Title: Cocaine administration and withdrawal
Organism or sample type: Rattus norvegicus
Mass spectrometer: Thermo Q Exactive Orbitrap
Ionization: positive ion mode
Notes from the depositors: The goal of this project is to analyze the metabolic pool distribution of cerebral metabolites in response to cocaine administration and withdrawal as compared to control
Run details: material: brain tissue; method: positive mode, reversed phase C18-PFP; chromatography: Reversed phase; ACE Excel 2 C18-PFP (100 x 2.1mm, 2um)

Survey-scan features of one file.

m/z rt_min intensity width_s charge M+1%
344.2 5.66 6.9e4 3 - -
547.4 5.66 5.2e4 2 1 41
714.3 5.66 3.9e4 4 - -
760.5 5.66 3.8e4 5 - -
462.8 5.66 3.1e4 5 - -
336.4 5.67 5.2e4 3 - -
708.2 5.67 5.2e4 3 1 58
325.3 5.67 4.5e4 3 - -
641.3 5.67 4.5e4 7 - -
864.5 5.67 3.7e4 2 1 62
656.3 5.67 3.0e4 11 - -
331.2 5.68 6.0e4 5 - -
683.3 5.68 4.4e4 3 1 46
682.4 5.68 4.2e4 7 - -
887.7 5.68 4.0e4 6 - -
612.7 5.68 3.0e4 3 - -
305.4 5.69 1.2e5 2 1 24
690.1 5.69 1.0e5 16 - -
718.3 5.69 8.6e4 4 1 51
361.2 5.69 7.7e4 2 1 32
282.4 5.69 4.8e4 10 - -
663.3 5.69 4.4e4 4 - -
359.3 5.69 4.1e4 3 - -
363.2 5.69 4.0e4 5 - -
888.5 5.69 3.8e4 5 1 70
692.1 5.69 3.6e4 10 - -
540.3 5.69 3.2e4 4 - -
371.6 5.69 3.0e4 6 - -
413.3 5.69 3.0e4 10 - -
688.1 5.69 8.7e4 19 - -
844.4 5.69 8.5e4 18 - -
357.2 5.71 1.2e5 2 1 27
339.3 5.71 4.8e4 3 - -
303.3 5.71 3.1e4 3 - -
337.3 5.72 1.2e5 3 1 21
733.6 5.72 5.4e4 1 - -
616.5 5.72 4.7e4 2 - -
613.7 5.72 4.2e4 10 - -
281.2 5.72 3.5e4 4 - -
490.7 5.72 3.1e4 7 - -
